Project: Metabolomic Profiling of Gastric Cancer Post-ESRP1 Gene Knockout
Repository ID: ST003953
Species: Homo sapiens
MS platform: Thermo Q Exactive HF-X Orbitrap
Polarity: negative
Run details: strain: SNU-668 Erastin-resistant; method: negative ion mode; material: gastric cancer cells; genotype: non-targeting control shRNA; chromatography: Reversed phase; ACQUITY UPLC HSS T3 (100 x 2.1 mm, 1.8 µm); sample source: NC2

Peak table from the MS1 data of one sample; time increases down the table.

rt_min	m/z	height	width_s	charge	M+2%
7.12	384.717	3.8e5	30	-	-
7.13	133.923	2.0e6	56	-	-
7.13	115.942	1.0e6	17	-	-
7.13	328.756	7.2e5	12	-	-
7.13	349.857	3.9e5	14	-	-
7.13	436.758	3.0e5	4	-	-
7.14	572.643	3.3e5	3	-	-
7.14	230.899	3.3e5	13	-	-
7.15	599.499	5.5e5	3	-	-
7.15	158.984	5.0e5	6	-	-
7.15	217.901	3.2e5	32	-	-
7.15	572.480	7.1e5	3	-	-
7.15	303.851	5.3e5	10	-	-
7.15	213.889	3.6e5	36	-	-
7.15	217.865	2.9e5	8	-	-
7.15	574.478	2.8e5	2	-	-
7.16	158.936	9.8e5	5	-	-
7.16	231.943	8.9e5	29	-	-
7.16	119.921	6.6e5	51	-	-
7.16	438.755	3.9e5	27	-	-
7.16	400.147	3.6e5	9	-	-
7.16	555.680	3.6e5	12	-	-
7.16	226.962	3.2e5	7	-	-
7.17	80.988	5.4e5	5	-	-
7.17	92.944	5.4e5	50	-	-
7.17	530.658	5.4e5	9	-	-
7.17	324.835	5.1e5	30	-	-
7.17	92.911	4.5e5	16	-	-
7.17	305.876	3.9e5	32	-	-
7.17	516.681	3.8e5	6	-	-
7.17	539.706	3.6e5	8	-	-
7.17	586.620	3.5e5	14	-	-
7.17	382.794	3.2e5	24	-	-
7.18	380.797	7.7e5	12	-	-
7.18	80.960	7.5e5	49	-	-
7.18	613.639	2.9e5	7	-	-
7.18	469.694	2.8e5	8	-	-
7.19	119.971	7.4e5	35	-	-
7.19	363.834	6.8e5	12	-	-
7.19	119.923	5.3e5	16	-	-
7.19	162.912	5.1e5	26	-	-
7.19	588.617	5.0e5	14	-	-
7.19	543.627	4.3e5	15	-	-
7.19	409.739	3.1e5	6	-	-
7.19	177.905	3.4e6	35	-	-
7.19	158.978	8.5e5	5	-	-
7.19	245.893	7.3e5	9	-	-
7.19	218.931	5.3e5	12	-	-
7.19	289.902	4.9e5	18	-	-
7.19	468.706	4.1e5	17	-	-
7.19	489.663	3.8e5	12	-	-
7.19	407.816	3.8e5	23	-	-
7.19	646.575	3.4e5	17	-	-
7.19	329.854	3.3e5	13	-	-
7.19	444.672	3.1e5	3	-	-
7.19	483.745	3.0e5	4	-	-
7.19	83.930	2.8e5	5	-	-
7.20	243.953	2.6e6	32	-	-
7.20	293.823	2.1e6	34	-	-
7.20	235.864	1.7e6	31	-	-
7.20	320.841	1.3e6	30	-	-
7.20	262.883	1.0e6	32	-	-
7.20	206.921	8.4e5	26	-	-
7.20	160.915	6.8e5	13	-	-
7.20	351.781	6.5e5	14	-	-
7.20	456.726	5.5e5	25	-	-
7.20	621.553	4.1e5	11	-	-
7.20	261.867	3.5e5	31	-	-
7.20	261.775	3.1e5	8	-	-
7.20	331.762	3.0e5	9	-	-
7.20	82.978	2.9e5	5	-	-
7.21	237.861	1.6e6	30	-	-
7.21	338.812	1.6e6	31	-	-
7.21	322.838	1.4e6	28	-	-
7.21	353.778	1.1e6	20	-	-
7.21	280.854	7.1e5	14	-	-
7.21	365.831	6.1e5	26	-	-
7.21	512.687	5.2e5	27	-	-
7.21	462.644	4.6e5	16	-	-
7.21	452.732	4.2e5	31	-	-
7.21	404.685	4.1e5	15	-	-
7.21	82.957	3.5e5	46	-	-
7.21	308.780	3.3e5	5	-	-
7.21	405.818	3.2e5	25	-	-
7.21	495.724	2.9e5	7	-	-
7.21	296.828	2.9e5	7	-	-
7.21	255.921	2.8e5	3	-	-
7.22	204.924	1.9e6	34	-	-
7.22	297.817	1.5e6	31	-	-
7.22	216.934	1.2e6	34	-	-
7.22	470.703	8.1e5	12	-	-
7.22	264.880	6.8e5	24	-	-
7.22	355.775	6.2e5	11	-	-
7.22	340.809	6.1e5	24	-	-
7.22	421.792	5.0e5	12	-	-
7.22	378.800	5.0e5	19	-	-
7.22	347.860	4.9e5	25	-	-
7.22	159.878	4.7e5	9	-	-
7.22	604.591	4.2e5	12	-	-
7.22	617.559	3.9e5	8	-	-
7.22	483.671	3.4e5	11	-	-
7.22	250.821	3.0e5	5	-	-
7.22	570.646	3.0e5	24	-	-
7.23	150.886	3.2e6	35	-	-
7.23	309.796	2.4e6	30	-	-
7.23	148.969	2.0e6	34	-	-
7.23	336.815	1.5e6	31	-	-
7.23	396.771	9.4e5	28	-	-
7.23	138.874	8.7e5	14	-	-
7.23	394.774	8.5e5	29	-	-
7.23	326.759	8.3e5	13	-	-
7.23	528.661	7.6e5	11	-	-
7.23	136.876	7.5e5	38	-	-
7.23	218.874	7.2e5	9	-	-
7.23	485.669	7.1e5	14	-	-
7.23	444.086	6.2e5	12	-	-
7.23	608.512	6.0e5	10	-	-
7.23	94.906	5.4e5	14	-	-
7.23	505.637	5.2e5	9	-	-
7.23	181.899	4.7e5	34	-	-
7.23	532.582	4.4e5	8	-	-
7.23	526.664	4.3e5	15	-	-
7.23	299.814	4.1e5	28	-	-
7.23	479.751	3.9e5	16	-	-
7.23	414.668	3.7e5	9	-	-
7.23	330.753	3.2e5	12	-	-
7.23	603.583	3.1e5	4	-	-
7.23	547.621	2.9e5	9	-	-
7.23	295.820	2.8e6	32	-	-
7.23	179.902	2.1e6	34	-	-
7.23	371.749	1.1e6	27	-	-
7.23	354.786	9.9e5	13	-	-
7.23	429.707	8.8e5	12	-	-
7.23	487.666	8.0e5	9	1	-
7.23	294.803	7.5e5	12	-	-
7.23	272.795	7.5e5	11	-	-
7.23	278.829	7.2e5	10	-	-
7.23	503.640	7.1e5	12	-	-
7.23	305.848	6.0e5	11	-	-
7.23	276.832	5.8e5	12	-	-
7.23	255.832	5.5e5	21	-	-
7.23	321.823	5.4e5	13	-	-
7.23	315.788	5.0e5	27	-	-
7.23	545.624	4.7e5	11	-	-
7.23	346.727	4.7e5	17	-	-
7.23	141.867	4.7e5	15	-	-
7.23	633.533	4.0e5	9	-	-
7.23	677.515	3.7e5	6	-	-
7.23	263.864	3.2e5	12	-	-
7.23	182.988	2.9e5	2	-	-
7.24	268.801	3.5e6	12	-	-
7.24	311.794	3.2e6	27	-	-
7.24	270.798	2.1e6	28	-	-
7.24	253.835	1.6e6	26	-	-
7.24	154.880	1.1e6	31	-	-
7.24	220.871	7.8e5	8	-	-
7.24	360.704	7.7e5	9	-	-
7.24	383.729	7.1e5	11	-	-
7.24	340.736	6.2e5	7	-	-
7.24	239.858	6.2e5	13	-	-
7.24	460.647	5.6e5	16	-	-
7.24	517.616	5.1e5	6	-	-
7.24	292.806	5.0e5	16	-	-
7.24	425.713	5.0e5	12	-	-
7.24	518.605	4.9e5	10	-	-
7.24	619.556	4.9e5	11	-	-
7.24	280.826	4.8e5	7	-	-
7.24	411.736	4.5e5	28	-	-
7.24	497.722	4.4e5	12	-	-
7.24	552.550	4.3e5	8	-	-
7.24	520.602	4.3e5	11	-	-
7.24	413.733	4.3e5	25	-	-
7.24	277.874	4.1e5	31	-	-
7.24	337.796	3.5e5	6	-	-
7.24	302.835	3.2e5	19	-	-
7.24	695.486	2.8e5	3	-	-
7.25	130.991	2.9e6	27	-	-
7.25	266.804	2.1e6	27	-	-
7.25	210.842	1.7e6	25	-	-
7.25	369.752	1.4e6	27	-	-
7.25	325.770	1.3e6	12	-	-
7.25	367.755	9.8e5	12	-	-
7.25	443.684	9.2e5	12	-	-
7.25	278.857	9.1e5	30	-	-
7.25	400.691	8.5e5	10	-	-
7.25	243.899	6.6e5	8	-	-
7.25	356.710	6.4e5	6	-	-
7.25	577.572	5.5e5	6	-	-
7.25	398.768	5.4e5	23	-	-
7.25	247.890	4.9e5	13	-	-
7.25	142.928	4.8e5	25	-	-
7.25	594.535	4.6e5	6	-	-
7.25	559.601	4.6e5	11	-	-
7.25	536.576	4.5e5	12	-	-
7.25	296.800	4.3e5	5	-	-
7.25	431.704	4.3e5	15	-	-
7.25	486.677	4.1e5	22	-	-
7.25	546.632	4.0e5	11	-	-
7.25	563.595	3.9e5	21	-	-
7.25	379.781	3.6e5	13	-	-
